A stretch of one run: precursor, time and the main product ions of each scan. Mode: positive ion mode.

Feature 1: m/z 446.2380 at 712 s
68.958 4
90.996 4
99.084 13
119.059 100
129.065 4
135.045 30
146.972 4
148.935 3
281.171 5
359.023 4
359.788 6
360.115 6
415.251 7

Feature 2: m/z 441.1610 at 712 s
99.093 16
119.083 100
352.044 4

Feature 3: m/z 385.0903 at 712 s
73.095 19
91.088 16
99.040 13
102.133 18
123.155 8
149.016 20
159.936 4
166.957 18
184.146 7
193.186 4
202.104 7
221.093 39
225.014 100
227.038 19
234.207 3
239.066 42
284.357 5
285.327 4
295.084 13
298.984 28
313.100 4
334.716 6

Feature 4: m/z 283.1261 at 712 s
54.912 10
88.068 40
119.072 5
142.066 100

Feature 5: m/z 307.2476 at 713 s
56.955 34
58.939 88
68.914 16
71.027 12
85.004 15
95.125 12
97.043 17
99.088 20
107.133 16
109.038 23
111.014 18
120.988 100
135.022 28
137.056 18
148.992 17
165.052 13
177.091 12
197.146 13
212.976 57
229.036 12
271.122 12
289.160 30

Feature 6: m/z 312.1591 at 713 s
56.931 13
69.010 9
72.987 15
86.104 10
90.957 10
95.071 12
112.109 37
141.004 12
161.107 11
168.992 26
197.163 19
199.053 17
221.036 31
222.096 52
225.074 11
226.127 20
227.090 100
228.030 7
239.058 22
240.085 63
266.125 11
267.064 9

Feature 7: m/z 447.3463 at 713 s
69.016 6
111.133 3
119.138 11
120.034 3
129.083 5
133.042 100
134.033 9
135.060 9
148.999 6
150.989 5
279.170 11
297.081 33

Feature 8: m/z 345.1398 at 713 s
69.023 18
81.011 32
84.988 100
86.025 32
95.011 16
102.095 49
111.072 24
123.046 38
164.976 49
169.034 18
202.230 18
203.026 21
215.143 17
222.073 27
228.975 24
253.065 16
267.108 17
281.107 18
299.323 17
303.153 16
327.189 45
327.958 18

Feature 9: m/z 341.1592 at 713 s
54.985 4
56.914 10
59.983 16
69.007 3
73.026 20
73.928 6
81.015 4
85.077 100
90.954 18
92.066 5
97.135 4
99.048 9
100.037 4
133.162 4
144.026 4
149.158 3
163.086 5
177.100 3
181.189 7
283.173 15
325.806 5
326.160 3

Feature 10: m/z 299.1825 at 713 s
56.976 19
69.020 14
80.993 9
83.020 12
85.024 6
95.121 8
98.913 7
107.056 7
109.089 8
111.029 12
117.141 12
119.138 9
133.121 39
134.016 17
135.005 34
165.073 11
195.202 6
239.068 7
253.123 10
257.012 7
281.067 100
282.939 10

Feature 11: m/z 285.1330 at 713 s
54.945 25
56.967 41
67.009 90
81.057 44
84.040 51
85.058 100
87.991 31
95.052 71
99.011 52
113.047 60
118.997 33
141.903 28
143.068 28
144.076 42
159.032 23
159.874 28
161.039 24
164.843 24
215.973 24
239.021 25
267.249 26
269.012 52

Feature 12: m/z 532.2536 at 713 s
74.086 3
81.117 5
84.017 4
100.045 4
102.101 3
117.155 5
118.154 48
119.080 100
123.135 7
135.021 6
202.081 6
215.885 4
216.200 3
285.123 8
407.329 5
460.536 5
515.243 6

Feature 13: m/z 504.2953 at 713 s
88.083 25
89.036 16
90.071 52
91.062 13
119.150 22
120.074 8
149.074 6
167.087 6
168.168 4
202.199 4
278.048 3
280.812 4
299.150 10
301.040 9
391.122 4
417.045 5
437.160 100
467.370 4
469.397 5
476.935 5
485.668 3
487.313 6

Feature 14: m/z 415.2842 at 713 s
118.896 100
129.126 4
133.146 26
135.139 46

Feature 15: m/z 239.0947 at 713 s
54.912 14
56.994 45
70.935 18
73.003 34
73.976 30
90.885 27
92.099 34
105.043 28
109.078 18
111.016 55
121.161 15
124.061 19
134.108 15
135.050 20
138.118 15
148.813 14
166.086 14
180.192 26
183.112 14
184.030 14
222.070 100
224.846 16

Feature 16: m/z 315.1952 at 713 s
54.994 30
57.005 40
69.029 17
71.072 31
81.007 49
91.007 57
92.050 43
93.083 17
97.099 25
101.984 19
111.052 17
121.115 56
133.148 29
139.100 83
149.014 100
149.869 25
151.063 21
185.063 26
187.047 56
203.034 66
226.110 30
227.104 30

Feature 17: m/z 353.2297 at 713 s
56.974 59
68.936 43
82.949 23
95.120 32
96.958 60
98.955 55
109.116 29
111.051 23
121.131 27
123.028 51
125.028 35
133.033 45
145.061 48
165.021 47
172.967 28
189.078 100
235.090 24
237.107 31
279.140 25
292.935 31
307.049 21
335.258 47

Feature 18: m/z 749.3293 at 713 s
108.995 3
129.112 8
183.062 3
323.308 4
334.129 6
335.144 14
341.921 4
371.166 5
393.256 7
410.670 5
425.508 4
437.222 100
439.950 5
447.775 4
467.047 4
478.149 4
501.350 4
513.255 5
567.825 4
569.242 4
590.245 4
713.194 4

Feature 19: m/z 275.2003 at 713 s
57.027 28
71.049 22
83.070 14
85.008 15
89.035 11
95.074 19
105.017 100
109.117 29
111.107 14
121.110 16
133.051 11
145.065 19
146.981 13
159.084 12
161.079 20
173.110 12
197.074 57
215.031 14
219.009 23
229.085 15
247.068 15
257.158 47

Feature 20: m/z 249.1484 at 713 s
56.981 74
58.906 50
81.017 18
95.061 39
96.986 21
109.084 33
118.119 63
119.111 20
123.106 29
133.155 42
137.134 36
147.067 23
149.004 19
161.008 100
175.033 32
189.072 35
193.132 95
202.976 29
206.987 18
217.151 28
221.232 28
230.964 36

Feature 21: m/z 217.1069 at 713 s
77.037 18
95.014 100
105.009 17
141.035 35

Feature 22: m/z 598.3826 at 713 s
80.966 8
102.120 28
119.016 7
123.081 13
183.008 12
184.132 26
189.151 8
202.124 11
212.871 9
216.153 13
285.233 19
311.385 7
359.125 8
399.351 7
442.065 7
447.830 13
473.023 9
480.453 7
485.141 13
580.168 19
581.151 7
598.380 100

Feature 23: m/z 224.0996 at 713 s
57.028 6
72.980 10
73.928 6
88.935 4
91.051 5
92.066 4
93.109 5
95.068 5
100.075 5
104.965 6
107.129 7
136.117 6
148.927 55
149.951 100
164.052 6
167.955 8
177.811 8
196.136 9
206.158 9
209.038 6
209.903 12
211.845 5

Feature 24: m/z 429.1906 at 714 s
72.963 6
81.058 4
91.003 5
99.035 11
119.108 14
123.141 3
133.087 100
139.043 3
149.023 4
166.982 4
203.084 7
204.105 7
205.107 4
340.789 3
358.914 22

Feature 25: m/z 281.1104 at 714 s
54.995 6
56.968 21
61.006 17
68.997 40
71.001 3
73.041 4
81.055 7
83.053 16
85.088 16
91.105 10
99.031 4
107.102 61
111.047 12
119.072 9
129.111 8
135.110 100
147.076 4

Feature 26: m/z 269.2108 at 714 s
55.008 37
57.012 23
68.983 16
70.979 8
83.096 13
85.052 6
93.062 4
95.016 11
97.100 9
99.039 100
109.145 11
111.038 6
120.990 7
123.026 10
135.072 7
137.080 5
149.088 9
163.056 5
208.909 4
213.110 5
223.028 7
251.034 9

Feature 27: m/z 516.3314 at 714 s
62.012 4
85.073 9
85.981 9
102.100 100
103.110 40
104.065 13
120.049 7
135.085 6
168.196 4
184.041 3
472.107 3

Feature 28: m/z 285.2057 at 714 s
56.991 64
62.963 29
67.024 100
69.057 39
71.056 27
81.006 26
84.008 26
85.068 69
95.095 53
99.021 47
113.019 41
119.019 28
125.027 25
142.180 33
143.068 31
144.048 28
148.998 27
159.956 32
239.104 30
240.241 34
267.167 26
269.023 49

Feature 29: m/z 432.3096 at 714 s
119.115 65
135.103 100
147.087 12
281.160 14
415.251 7

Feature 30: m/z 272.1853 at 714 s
56.947 59
57.971 66
69.001 25
71.020 27
81.066 22
85.102 20
85.983 18
95.095 37
98.950 22
100.131 23
104.054 63
114.112 15
123.008 21
124.030 18
138.990 23
146.880 16
151.177 17
153.116 16
194.959 100
230.071 19
237.098 17
255.050 32

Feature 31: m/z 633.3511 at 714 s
81.020 11
114.126 8
114.951 9
118.958 10
123.120 37
158.962 9
202.079 28
216.169 100
218.008 14
219.000 16
255.191 9
266.785 10
284.155 15
383.151 22
384.792 13
419.263 51
437.127 16
453.146 10
499.232 9
503.128 11
526.169 8
575.219 8

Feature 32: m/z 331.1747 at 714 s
54.993 7
73.090 8
81.017 4
89.069 4
90.968 8
99.024 100
108.077 31
123.073 4
136.988 4
146.985 4
148.944 8
161.141 9
164.893 4
174.927 7
177.072 6
215.142 4
229.040 13
271.059 11
285.096 4
295.154 5
312.998 5
331.173 62

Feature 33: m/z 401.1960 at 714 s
60.940 5
85.079 3
98.994 4
105.051 66
111.146 8
119.048 100
121.025 6
123.034 13
133.076 7
135.048 5
175.069 4
289.205 4
323.129 3
344.933 9
345.357 6
383.128 5

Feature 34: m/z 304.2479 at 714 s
56.963 8
68.993 34
80.992 7
83.038 5
91.029 12
98.991 11
111.145 100
113.105 25
123.154 4
142.983 5
149.115 4
167.123 5
171.198 5
181.997 6
199.187 4
212.078 5
215.137 9
227.190 4
244.310 7
258.021 4
286.031 5
287.196 4

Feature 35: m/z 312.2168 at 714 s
57.021 18
69.035 10
73.104 11
86.093 8
90.915 11
95.125 7
112.012 35
141.041 10
161.001 11
169.012 41
197.151 16
199.172 17
221.166 17
222.058 48
224.989 12
226.086 16
227.111 100
239.180 26
240.085 66
249.117 8
277.123 7
312.214 40

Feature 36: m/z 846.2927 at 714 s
119.108 100
135.061 26
281.095 9
415.259 35

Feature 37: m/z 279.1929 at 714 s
56.969 13
69.006 6
80.990 3
83.019 4
129.011 5
133.049 9
148.968 100

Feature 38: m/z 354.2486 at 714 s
56.952 6
69.082 4
73.059 58
75.021 4
81.084 3
91.080 63
95.018 4
109.139 5
113.133 5
123.124 6
133.075 5
164.938 5
179.147 4
189.053 5
191.015 10
212.874 4
267.040 4
269.012 14
277.263 5
285.022 100
295.126 4
302.964 4

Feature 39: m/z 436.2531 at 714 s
68.932 14
99.029 18
102.116 10
106.915 9
113.019 14
115.070 9
119.119 62
120.150 63
121.045 27
121.958 10
123.051 12
135.041 26
136.119 23
137.156 10
141.063 18
196.971 11
225.082 12
282.943 10
347.836 9
355.104 9
418.153 10
436.253 100

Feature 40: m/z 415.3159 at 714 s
119.159 63
120.081 100
133.072 4
135.127 6
136.080 4

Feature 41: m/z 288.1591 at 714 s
56.892 7
95.026 3
105.062 3
121.005 100
123.115 3
197.015 45
243.197 3
273.204 5

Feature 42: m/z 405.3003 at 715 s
70.999 82
73.059 27
82.965 33
85.091 31
109.075 41
123.121 56
148.977 86
150.054 34
224.224 50
225.186 28
226.111 48
226.977 61
227.961 56
229.114 30
240.198 45
241.022 48
242.065 51
284.935 34
298.205 100
315.938 33
331.063 30
387.464 87

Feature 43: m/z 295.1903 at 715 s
57.025 12
69.058 4
73.013 23
85.063 5
90.997 23
97.071 10
98.989 4
107.102 5
109.039 4
123.063 5
126.972 4
133.024 99
151.085 6
163.048 3
221.104 5
225.030 100
226.986 16
277.149 4

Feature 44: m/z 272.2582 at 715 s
54.991 8
57.009 29
57.922 28
68.989 9
71.029 12
84.995 9
87.970 7
97.056 8
99.048 6
99.947 15
103.998 32
109.034 11
121.048 6
123.128 10
125.161 7
134.895 6
166.942 5
195.056 58
209.062 5
237.029 7
254.264 100
255.047 17

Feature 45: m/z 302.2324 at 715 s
54.921 9
56.955 10
57.953 7
66.974 30
69.076 8
81.059 17
83.048 8
85.084 19
95.037 19
99.003 94
102.105 42
107.094 8
109.070 7
113.047 28
123.122 26
130.979 7
141.117 10
202.085 16
213.104 17
267.179 7
284.238 10
302.231 100

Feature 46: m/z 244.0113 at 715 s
54.950 80
68.974 6
72.955 27
80.992 9
83.086 100
84.979 10
100.026 5
102.056 12
103.104 8
111.992 6
116.952 5
123.123 10
124.071 5
144.126 10
159.971 30
169.976 5
188.098 7
198.156 5
215.794 10
216.175 5
226.225 5
227.087 7

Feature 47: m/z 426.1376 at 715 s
56.932 10
81.074 12
84.113 12
100.950 39
102.049 25
107.089 14
123.081 15
184.007 10
202.167 10
228.928 100
247.011 14
271.044 71
282.100 13
284.031 17
285.032 11
302.201 13
329.900 10
349.115 37
355.116 18
373.303 17
385.057 12
409.172 17

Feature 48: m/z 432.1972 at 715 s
135.180 100
147.077 11
281.200 13
415.136 7

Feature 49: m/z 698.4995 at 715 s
72.959 9
91.040 8
102.045 9
119.100 7
123.051 9
124.022 4
149.047 26
166.975 24
221.129 69
224.980 61
226.978 12
239.044 100
281.075 18
284.283 97
284.976 4
295.089 54
299.059 53
313.146 8
355.121 11
369.230 44
429.078 4
680.098 3

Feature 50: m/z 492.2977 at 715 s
74.052 22
95.092 15
97.111 18
99.061 32
113.000 18
119.035 81
121.094 14
123.016 36
133.080 100
134.919 16
135.943 17
165.037 13
184.062 33
202.036 30
215.857 16
216.251 19
336.215 13
384.682 12
385.246 27
391.751 27
392.464 14
474.361 23

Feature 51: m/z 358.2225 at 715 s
54.941 6
99.046 100
135.099 7
161.085 13
191.127 60
225.090 5
269.244 14

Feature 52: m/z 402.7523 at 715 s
80.978 49
84.042 22
98.927 36
123.122 100
143.065 76
167.214 21
183.939 23
202.131 55
216.125 58
221.256 29
222.046 42
224.972 67
226.024 54
226.888 26
239.068 42
240.158 61
245.050 28
250.031 28
284.209 23
295.927 84
296.339 19
314.184 26

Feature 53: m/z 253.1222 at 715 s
54.942 20
56.991 69
68.982 32
81.005 33
95.087 64
97.048 21
98.966 100
104.971 28
109.105 41
120.940 19
123.071 34
137.152 22
141.032 51
151.132 23
174.951 16
179.008 74
183.149 20
197.086 79
206.996 16
217.116 18
225.065 24
235.189 95

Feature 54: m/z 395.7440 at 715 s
56.920 25
66.965 23
80.988 48
84.898 24
101.918 30
123.151 99
143.028 97
164.907 36
165.973 25
184.146 31
202.093 95
209.919 22
230.842 77
231.148 40
232.046 100
276.959 25
302.984 24
324.921 23
334.716 37
335.317 23
337.102 26
367.103 30

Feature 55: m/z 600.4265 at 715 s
101.063 9
119.052 71
123.046 11
133.110 8
135.122 17
164.939 16
165.921 9
184.135 31
185.096 15
186.161 100
216.145 22
298.144 13
299.187 10
302.153 10
386.314 9
413.316 7
414.854 7
438.113 7
438.456 7
500.351 13
507.037 7
550.488 9

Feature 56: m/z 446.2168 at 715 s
69.048 4
73.022 3
91.010 4
99.014 13
119.053 100
129.055 4
133.037 4
135.080 30
281.177 6
359.010 3
359.968 11
415.358 4

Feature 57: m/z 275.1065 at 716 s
56.982 40
70.960 19
81.066 14
83.030 15
85.078 18
89.016 17
95.000 21
105.047 100
107.013 15
109.132 20
120.956 17
145.065 15
158.947 19
173.213 15
196.872 26
197.199 27
201.140 33
204.942 13
217.145 17
229.055 27
247.173 14
257.170 86

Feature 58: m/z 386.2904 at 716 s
73.003 19
73.977 15
85.040 15
100.092 7
149.014 20
150.053 14
167.046 19
168.028 11
221.067 29
222.119 31
224.977 100
226.042 98
227.039 9
227.826 11
239.031 37
239.984 48
245.077 10
281.947 10
296.055 30
298.906 13
300.119 21
333.220 9

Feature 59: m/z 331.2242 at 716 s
54.926 5
56.890 5
70.999 5
81.017 9
85.033 4
91.082 8
95.061 6
99.000 100
108.051 28
109.033 7
123.103 6
135.094 5
136.993 4
148.951 10
161.024 10
174.834 6
176.856 6
205.156 4
228.992 5
241.069 5
271.084 12
313.306 11

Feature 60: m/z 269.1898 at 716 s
54.921 34
56.960 15
69.074 12
71.067 6
81.087 9
83.026 11
95.098 6
97.105 8
99.057 100
106.994 3
109.006 7
111.091 4
121.072 8
123.073 9
125.162 4
135.112 5
137.014 4
149.057 5
165.017 5
191.178 4
213.070 3
251.164 6

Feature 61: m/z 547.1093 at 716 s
88.031 4
116.028 3
123.071 4
133.046 100
134.076 42
437.168 4
530.266 4

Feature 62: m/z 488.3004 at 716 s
74.053 100
119.162 81
135.076 19
281.103 3
415.180 6

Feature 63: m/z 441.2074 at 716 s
99.043 21
119.105 100
119.994 4
352.059 8

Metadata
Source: Homo sapiens
Mass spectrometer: Orbitrap Eclipse
Preparation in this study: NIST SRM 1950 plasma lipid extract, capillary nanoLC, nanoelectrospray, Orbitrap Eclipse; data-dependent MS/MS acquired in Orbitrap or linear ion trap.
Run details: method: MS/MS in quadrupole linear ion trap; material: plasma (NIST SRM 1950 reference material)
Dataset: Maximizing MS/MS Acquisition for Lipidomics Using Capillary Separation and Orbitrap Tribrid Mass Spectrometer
